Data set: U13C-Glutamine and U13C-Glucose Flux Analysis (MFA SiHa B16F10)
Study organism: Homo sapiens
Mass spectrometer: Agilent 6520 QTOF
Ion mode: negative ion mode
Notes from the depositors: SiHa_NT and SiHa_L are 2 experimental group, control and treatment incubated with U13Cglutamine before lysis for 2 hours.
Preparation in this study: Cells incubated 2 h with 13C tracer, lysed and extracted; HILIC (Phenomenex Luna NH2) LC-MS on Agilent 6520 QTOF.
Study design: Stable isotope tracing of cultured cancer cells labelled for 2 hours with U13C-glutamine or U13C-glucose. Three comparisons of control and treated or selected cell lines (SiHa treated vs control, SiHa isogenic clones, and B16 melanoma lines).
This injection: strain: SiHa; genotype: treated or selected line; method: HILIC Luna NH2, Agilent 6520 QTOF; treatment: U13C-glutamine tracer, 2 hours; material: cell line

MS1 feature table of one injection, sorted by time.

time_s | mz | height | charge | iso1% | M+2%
418 | 116.962 | 1.5e3 | - | - | -
418 | 459.151 | 1.4e3 | - | - | -
418 | 519.110 | 1.2e3 | - | - | -
419 | 174.956 | 2.8e3 | - | - | -
419 | 442.135 | 2.2e3 | - | - | -
419 | 822.579 | 1.3e3 | - | - | -
419 | 599.316 | 1.2e3 | - | - | -
419 | 596.525 | 1.1e3 | 1 | 39 | -
420 | 768.543 | 1.5e3 | - | - | -
421 | 249.037 | 2.7e3 | - | - | -
421 | 536.502 | 1.2e3 | - | - | -
421 | 254.958 | 1.0e3 | - | - | -
422 | 999.921 | 2.1e3 | - | - | -
422 | 274.053 | 1.8e3 | - | - | -
422 | 291.098 | 1.6e3 | - | - | -
422 | 186.973 | 1.6e3 | - | - | -
422 | 157.087 | 1.4e3 | - | - | -
422 | 378.096 | 1.1e3 | - | - | -
423 | 939.643 | 1.8e3 | - | - | -
423 | 243.080 | 1.3e3 | - | - | -
424 | 194.936 | 1.9e3 | - | - | -
424 | 174.058 | 1.5e3 | - | - | -
424 | 361.134 | 1.1e3 | - | - | -
425 | 325.032 | 2.4e3 | - | - | -
425 | 367.243 | 2.2e3 | - | - | -
425 | 599.233 | 1.5e3 | - | - | -
426 | 285.045 | 2.5e3 | - | - | -
426 | 854.559 | 1.1e3 | - | - | -
426 | 355.033 | 1.1e3 | - | - | -
426 | 197.017 | 1.0e3 | - | - | -
427 | 465.166 | 1.8e3 | - | - | -
427 | 399.102 | 1.4e3 | - | - | -
427 | 407.156 | 1.4e3 | - | - | -
428 | 249.035 | 2.9e3 | - | - | -
429 | 253.019 | 2.0e3 | - | - | -
429 | 432.150 | 1.1e3 | - | - | -
431 | 369.239 | 1.0e3 | - | - | -
431 | 263.049 | 1.0e3 | - | - | -
432 | 286.097 | 1.2e3 | - | - | -
432 | 173.095 | 1.2e3 | - | - | -
434 | 373.061 | 2.9e3 | - | - | -
434 | 443.130 | 2.6e3 | - | - | -
434 | 635.208 | 1.7e3 | - | - | -
434 | 358.001 | 1.3e3 | - | - | -
435 | 519.110 | 1.1e3 | - | - | -
436 | 389.307 | 1.3e3 | - | - | -
437 | 366.152 | 1.2e3 | - | - | -
437 | 203.073 | 1.0e3 | - | - | -
439 | 846.595 | 2.8e3 | - | - | -
439 | 637.207 | 1.1e3 | 1 | 53 | -
440 | 280.025 | 1.8e3 | - | - | -
440 | 465.156 | 1.4e3 | - | - | -
441 | 249.039 | 2.8e3 | - | - | -
441 | 940.646 | 1.1e3 | - | - | -
442 | 345.093 | 1.9e3 | - | - | -
442 | 194.935 | 1.4e3 | - | - | -
442 | 217.029 | 1.4e3 | - | - | -
443 | 378.100 | 1.3e3 | - | - | -
443 | 176.980 | 1.1e3 | - | - | -
444 | 263.009 | 1.7e3 | - | - | -
445 | 274.053 | 1.3e3 | - | - | -
445 | 965.659 | 1.0e3 | - | - | -
446 | 256.092 | 9.9e2 | - | - | -
447 | 318.097 | 2.0e3 | - | - | -
447 | 209.068 | 1.3e3 | - | - | -
447 | 115.075 | 1.0e3 | - | - | -
448 | 361.140 | 1.3e3 | - | - | -
448 | 124.108 | 9.8e2 | - | - | -
449 | 353.139 | 1.1e3 | - | - | -
451 | 331.266 | 2.3e3 | - | - | -
451 | 248.041 | 1.0e3 | - | - | -
452 | 261.056 | 1.5e3 | - | - | -
452 | 384.126 | 1.0e3 | - | - | -
453 | 263.005 | 1.8e3 | - | - | -
453 | 124.107 | 1.2e3 | - | - | -
453 | 212.075 | 1.1e3 | - | - | -
454 | 331.122 | 1.2e3 | - | - | -
455 | 832.514 | 2.5e3 | - | - | -
455 | 171.135 | 1.3e3 | - | - | -
456 | 334.141 | 1.0e3 | - | - | -
457 | 806.512 | 1.2e3 | - | - | -
457 | 438.175 | 1.1e3 | - | - | -
457 | 833.594 | 1.0e3 | - | - | -
458 | 218.024 | 1.6e3 | - | - | -
459 | 173.089 | 1.4e3 | - | - | -
459 | 349.058 | 9.8e2 | - | - | -
460 | 700.525 | 2.5e3 | - | - | -
460 | 286.099 | 1.7e3 | - | - | -
460 | 225.078 | 1.1e3 | - | - | -
461 | 381.109 | 2.6e3 | - | - | -
461 | 393.140 | 1.9e3 | - | - | -
461 | 399.100 | 1.7e3 | - | - | -
461 | 751.546 | 1.6e3 | - | - | -
461 | 209.067 | 1.3e3 | - | - | -
461 | 514.281 | 1.1e3 | 1 | 48 | -
462 | 291.101 | 1.5e3 | - | - | -
462 | 164.067 | 1.5e3 | - | - | -
462 | 833.555 | 1.2e3 | - | - | -
462 | 205.156 | 1.1e3 | - | - | -
462 | 318.141 | 9.9e2 | - | - | -
463 | 176.980 | 1.4e3 | - | - | -
463 | 242.174 | 1.4e3 | - | - | -
463 | 236.090 | 1.0e3 | - | - | -
464 | 392.287 | 1.3e3 | - | - | -
465 | 465.164 | 1.7e3 | - | - | -
465 | 286.101 | 1.4e3 | - | - | -
465 | 174.062 | 1.1e3 | - | - | -
465 | 434.132 | 1.0e3 | - | - | -
465 | 389.306 | 1.0e3 | - | - | -
466 | 330.121 | 1.5e3 | - | - | -
466 | 194.903 | 1.3e3 | - | - | -
466 | 290.993 | 1.0e3 | - | - | -
467 | 782.495 | 1.4e3 | 1 | 53 | -
467 | 166.016 | 1.3e3 | - | - | -
467 | 599.231 | 1.1e3 | - | - | -
469 | 407.162 | 1.5e3 | - | - | -
469 | 272.098 | 1.4e3 | - | - | -
469 | 701.530 | 1.3e3 | - | - | -
470 | 750.542 | 2.9e3 | - | - | -
470 | 321.105 | 2.4e3 | 1 | 22 | -
470 | 375.150 | 1.0e3 | - | - | -
471 | 389.307 | 1.3e3 | - | - | -
471 | 203.050 | 1.2e3 | - | - | -
472 | 785.515 | 1.9e3 | - | - | -
472 | 276.053 | 1.5e3 | - | - | -
472 | 530.229 | 1.0e3 | - | - | -
473 | 78.918 | 2.8e3 | - | - | -
474 | 80.916 | 2.2e3 | - | - | -
474 | 528.226 | 1.0e3 | - | - | -
475 | 290.989 | 2.0e3 | - | - | -
476 | 726.538 | 1.7e3 | 1 | 47 | 55
476 | 375.143 | 1.1e3 | - | - | -
476 | 332.018 | 9.9e2 | - | - | -
477 | 485.080 | 2.9e3 | 1 | 27 | 87
477 | 370.979 | 1.7e3 | - | - | -
477 | 681.156 | 1.3e3 | - | - | -
477 | 157.086 | 1.3e3 | - | - | -
478 | 399.095 | 1.4e3 | - | - | -
478 | 258.976 | 1.3e3 | - | - | -
478 | 260.977 | 9.9e2 | - | - | -
479 | 679.153 | 1.1e3 | 1 | 50 | -
480 | 391.035 | 1.7e3 | - | - | -
481 | 389.038 | 1.9e3 | - | - | -
481 | 368.980 | 1.5e3 | - | - | -
481 | 324.044 | 1.4e3 | - | - | -
481 | 318.124 | 1.2e3 | - | - | -
481 | 158.082 | 1.1e3 | - | - | -
481 | 355.029 | 1.0e3 | - | - | -
482 | 292.988 | 2.3e3 | 1 | 19 | -
482 | 407.171 | 1.9e3 | - | - | -
483 | 262.069 | 2.6e3 | - | - | -
483 | 772.513 | 1.7e3 | 1 | 54 | -
483 | 384.129 | 1.0e3 | - | - | -
484 | 354.134 | 1.3e3 | - | - | -
485 | 121.028 | 2.3e3 | - | - | -
485 | 343.037 | 1.4e3 | - | - | -
485 | 131.076 | 9.9e2 | - | - | -
487 | 369.106 | 1.6e3 | - | - | -
487 | 276.054 | 1.5e3 | - | - | -
487 | 393.137 | 1.4e3 | - | - | -
487 | 152.002 | 1.3e3 | - | - | -
487 | 443.126 | 9.9e2 | - | - | -
488 | 253.020 | 1.1e3 | - | - | -
489 | 838.556 | 3.1e3 | - | - | -
489 | 407.176 | 2.0e3 | - | - | -
490 | 746.498 | 1.6e3 | - | - | -
490 | 345.091 | 1.5e3 | - | - | -
490 | 500.130 | 1.0e3 | - | - | -
492 | 265.146 | 2.4e3 | - | - | -
492 | 215.036 | 1.5e3 | - | - | -
492 | 274.053 | 1.0e3 | - | - | -
493 | 120.040 | 1.4e3 | - | - | -
493 | 776.557 | 1.4e3 | - | - | -
493 | 242.077 | 1.4e3 | - | - | -
493 | 746.506 | 1.3e3 | - | - | -
493 | 220.064 | 1.2e3 | - | - | -
493 | 346.022 | 1.0e3 | - | - | -
494 | 147.064 | 1.1e3 | - | - | -
494 | 399.106 | 1.0e3 | - | - | -
495 | 839.561 | 2.0e3 | 1 | 32 | -
495 | 363.089 | 1.0e3 | - | - | -
495 | 231.131 | 9.9e2 | - | - | -
496 | 146.027 | 2.7e3 | - | - | -
496 | 800.542 | 1.2e3 | - | - | -
496 | 263.007 | 1.2e3 | - | - | -
497 | 134.059 | 2.4e3 | - | - | -
497 | 734.495 | 1.6e3 | 1 | 52 | -
497 | 246.134 | 1.0e3 | - | - | -
498 | 434.127 | 1.8e3 | - | - | -
498 | 79.957 | 1.2e3 | - | - | -
498 | 272.099 | 1.2e3 | - | - | -
498 | 272.999 | 1.2e3 | - | - | -
499 | 286.976 | 1.6e3 | - | - | -
500 | 247.089 | 1.7e3 | - | - | -
500 | 419.959 | 1.0e3 | - | - | -
501 | 444.071 | 1.6e3 | - | - | -
501 | 260.068 | 1.1e3 | - | - | -
502 | 385.086 | 1.2e3 | - | - | -
504 | 186.973 | 1.1e3 | - | - | -
504 | 231.132 | 1.0e3 | - | - | -
506 | 265.046 | 1.8e3 | - | - | -
506 | 187.107 | 1.1e3 | - | - | -
507 | 313.048 | 2.3e3 | - | - | -
507 | 470.140 | 1.7e3 | - | - | -
507 | 285.045 | 1.6e3 | - | - | -
507 | 307.095 | 1.0e3 | - | - | -
508 | 211.076 | 1.5e3 | - | - | -
508 | 260.072 | 1.2e3 | - | - | -
509 | 157.121 | 1.6e3 | - | - | -
509 | 194.908 | 1.2e3 | - | - | -
510 | 263.004 | 1.4e3 | - | - | -
510 | 750.540 | 1.4e3 | - | - | -
510 | 128.037 | 1.3e3 | - | - | -
510 | 192.069 | 1.0e3 | - | - | -
512 | 181.070 | 1.9e3 | - | - | -
512 | 268.053 | 1.2e3 | - | - | -
512 | 300.113 | 1.0e3 | - | - | -
513 | 281.080 | 1.5e3 | - | - | -
513 | 156.945 | 1.2e3 | - | - | -
514 | 362.148 | 2.7e3 | - | - | -
514 | 286.136 | 2.1e3 | - | - | -
514 | 211.074 | 1.5e3 | - | - | -
514 | 465.154 | 1.4e3 | - | - | -
514 | 188.033 | 1.3e3 | - | - | -
514 | 346.026 | 1.2e3 | - | - | -
515 | 324.042 | 3.0e3 | - | - | -
515 | 265.143 | 1.9e3 | - | - | -
515 | 307.091 | 1.5e3 | - | - | -
515 | 331.119 | 1.4e3 | - | - | -
516 | 339.119 | 3.0e3 | - | - | -
516 | 140.031 | 1.4e3 | - | - | -
516 | 496.214 | 1.4e3 | - | - | -
517 | 131.071 | 1.0e3 | - | - | -
518 | 263.007 | 1.0e3 | - | - | -
519 | 232.080 | 2.2e3 | - | - | -
519 | 392.289 | 1.5e3 | - | - | -
519 | 259.093 | 1.2e3 | - | - | -
519 | 331.266 | 1.1e3 | - | - | -
519 | 334.116 | 1.0e3 | - | - | -
522 | 322.133 | 1.3e3 | - | - | -
522 | 1041.041 | 1.2e3 | - | - | -
526 | 217.030 | 1.8e3 | - | - | -
527 | 124.996 | 1.1e3 | - | - | -
528 | 465.169 | 1.2e3 | - | - | -
528 | 147.067 | 1.1e3 | - | - | -
529 | 331.106 | 1.2e3 | - | - | -
531 | 288.064 | 1.7e3 | - | - | -
533 | 176.039 | 2.3e3 | - | - | -
533 | 242.080 | 1.7e3 | - | - | -
533 | 289.064 | 1.5e3 | - | - | -
533 | 211.072 | 9.8e2 | - | - | -
534 | 331.103 | 1.3e3 | - | - | -
534 | 181.067 | 1.1e3 | - | - | -
536 | 304.064 | 1.5e3 | - | - | -
537 | 791.553 | 1.1e3 | 1 | 55 | -
539 | 232.079 | 1.3e3 | - | - | -
541 | 292.073 | 1.4e3 | - | - | -
542 | 389.121 | 1.2e3 | - | - | -
542 | 332.088 | 1.2e3 | - | - | -
542 | 846.528 | 1.1e3 | - | - | -
544 | 795.551 | 1.3e3 | - | - | -
545 | 263.002 | 1.0e3 | - | - | -
547 | 465.173 | 1.3e3 | - | - | -
547 | 768.544 | 1.1e3 | - | - | -
548 | 265.995 | 1.9e3 | - | - | -
553 | 221.051 | 1.3e3 | - | - | -
553 | 259.919 | 1.0e3 | - | - | -
554 | 227.200 | 1.4e3 | - | - | -
555 | 180.065 | 1.5e3 | - | - | -
555 | 203.019 | 1.3e3 | - | - | -
555 | 415.174 | 1.2e3 | - | - | -
556 | 327.026 | 1.7e3 | - | - | -
556 | 332.914 | 1.3e3 | - | - | -
558 | 958.978 | 1.2e3 | - | - | -
560 | 780.565 | 2.0e3 | - | - | -
560 | 174.086 | 1.9e3 | - | - | -
560 | 539.138 | 1.7e3 | - | - | -
561 | 224.010 | 1.8e3 | - | - | -
561 | 131.076 | 1.7e3 | - | - | -
563 | 808.563 | 1.2e3 | - | - | -
563 | 796.547 | 1.1e3 | - | - | -
564 | 267.992 | 1.4e3 | - | - | -
564 | 330.090 | 1.3e3 | - | - | -
564 | 134.893 | 1.1e3 | - | - | -
565 | 148.070 | 2.8e3 | - | - | -
565 | 131.074 | 1.8e3 | - | - | -
567 | 92.928 | 1.1e3 | - | - | -
567 | 316.061 | 1.1e3 | - | - | -
568 | 332.086 | 1.3e3 | - | - | -
568 | 381.105 | 1.3e3 | - | - | -
568 | 290.066 | 1.1e3 | - | - | -
569 | 794.548 | 2.1e3 | - | - | -
570 | 782.562 | 1.3e3 | - | - | -
570 | 373.123 | 1.1e3 | - | - | -
571 | 128.037 | 1.2e3 | - | - | -
572 | 333.105 | 1.1e3 | - | - | -
573 | 265.147 | 1.6e3 | - | - | -
573 | 147.066 | 1.1e3 | - | - | -
574 | 145.169 | 9.9e2 | - | - | -
576 | 278.113 | 1.2e3 | - | - | -
577 | 388.131 | 2.7e3 | - | - | -
577 | 389.126 | 1.8e3 | - | - | -
577 | 372.134 | 1.2e3 | - | - | -
578 | 317.094 | 1.3e3 | - | - | -
578 | 365.030 | 1.0e3 | - | - | -
579 | 330.084 | 1.9e3 | - | - | -
579 | 271.155 | 1.1e3 | - | - | -
580 | 331.101 | 2.9e3 | - | - | -
580 | 329.093 | 2.8e3 | - | - | -
580 | 327.029 | 2.3e3 | - | - | -
580 | 304.064 | 2.2e3 | - | - | -
580 | 332.916 | 2.1e3 | - | - | -
580 | 369.241 | 1.9e3 | - | - | -
580 | 276.931 | 1.1e3 | - | - | -
580 | 329.921 | 1.0e3 | - | - | -
581 | 339.035 | 1.9e3 | - | - | -
581 | 364.127 | 1.2e3 | - | - | -
581 | 290.065 | 1.2e3 | - | - | -
581 | 402.144 | 1.0e3 | - | - | -
581 | 391.120 | 1.0e3 | - | - | -
581 | 374.134 | 9.9e2 | - | - | -
582 | 442.135 | 2.9e3 | - | - | -
582 | 312.907 | 2.5e3 | - | - | -
582 | 328.151 | 2.3e3 | - | - | -
582 | 775.904 | 2.1e3 | 2 | 71 | -
582 | 332.083 | 1.7e3 | - | - | -
582 | 368.245 | 1.1e3 | - | - | -
582 | 314.905 | 1.0e3 | - | - | -
582 | 356.994 | 1.0e3 | - | - | -
582 | 682.585 | 1.0e3 | - | - | -
583 | 304.070 | 2.2e3 | - | - | -
583 | 390.130 | 1.6e3 | - | - | -
583 | 306.064 | 1.2e3 | - | - | -
583 | 333.100 | 1.1e3 | - | - | -
584 | 276.050 | 2.0e3 | - | - | -
584 | 257.924 | 1.8e3 | - | - | -
584 | 297.030 | 1.3e3 | - | - | -
584 | 401.005 | 1.0e3 | - | - | -
585 | 288.067 | 3.0e3 | - | - | -
585 | 389.121 | 2.0e3 | - | - | -
585 | 210.931 | 1.9e3 | - | - | -
585 | 300.037 | 1.8e3 | - | - | -
585 | 392.960 | 1.1e3 | - | - | -
586 | 263.052 | 2.5e3 | - | - | -
586 | 297.145 | 1.9e3 | - | - | -
586 | 217.116 | 1.9e3 | - | - | -
586 | 635.209 | 1.7e3 | 1 | 56 | 62
586 | 415.170 | 1.3e3 | - | - | -
587 | 316.065 | 1.6e3 | - | - | -
587 | 373.121 | 1.3e3 | - | - | -
587 | 776.906 | 1.3e3 | 2 | 78 | -
587 | 235.073 | 1.0e3 | - | - | -
588 | 248.974 | 2.3e3 | - | - | -
588 | 148.990 | 2.2e3 | - | - | -
588 | 290.068 | 1.3e3 | - | - | -
588 | 225.085 | 1.3e3 | - | - | -
588 | 444.133 | 1.2e3 | - | - | -
588 | 830.959 | 1.1e3 | 2 | 93 | -
589 | 222.016 | 1.3e3 | - | - | -
589 | 308.087 | 1.2e3 | - | - | -
589 | 413.052 | 1.2e3 | - | - | -
589 | 323.091 | 1.1e3 | - | - | -
589 | 519.113 | 1.1e3 | - | - | -
589 | 114.023 | 1.0e3 | - | - | -
590 | 269.979 | 2.6e3 | - | - | -
590 | 419.087 | 2.3e3 | - | - | -
590 | 276.055 | 1.6e3 | - | - | -
590 | 262.060 | 1.2e3 | - | - | -
591 | 181.048 | 2.2e3 | - | - | -
591 | 263.051 | 1.9e3 | - | - | -
591 | 287.987 | 1.9e3 | - | - | -
592 | 192.998 | 2.2e3 | - | - | -
592 | 130.052 | 1.7e3 | - | - | -
592 | 272.973 | 1.2e3 | - | - | -
593 | 89.025 | 1.3e3 | - | - | -
593 | 404.076 | 1.0e3 | - | - | -
594 | 1010.025 | 1.5e3 | - | - | -
595 | 215.036 | 2.6e3 | - | - | -
595 | 802.561 | 1.1e3 | 1 | 72 | -
596 | 190.070 | 2.9e3 | - | - | -
596 | 130.086 | 1.1e3 | - | - | -
597 | 272.116 | 1.3e3 | - | - | -
598 | 181.050 | 1.1e3 | - | - | -
601 | 524.297 | 2.1e3 | - | - | -
601 | 131.047 | 2.0e3 | - | - | -
601 | 316.114 | 1.5e3 | - | - | -
602 | 161.994 | 2.1e3 | - | - | -
602 | 104.035 | 1.6e3 | - | - | -
602 | 116.070 | 1.5e3 | - | - | -
603 | 146.043 | 2.9e3 | - | - | -
603 | 453.182 | 1.2e3 | - | - | -
603 | 327.031 | 1.1e3 | - | - | -
604 | 164.040 | 1.4e3 | - | - | -
605 | 212.022 | 2.2e3 | - | - | -
606 | 324.076 | 1.5e3 | - | - | -
607 | 304.065 | 2.2e3 | 1 | 27 | -
607 | 120.038 | 1.2e3 | - | - | -
607 | 278.061 | 1.1e3 | - | - | -
607 | 209.068 | 1.0e3 | - | - | -
608 | 451.178 | 1.1e3 | - | - | -
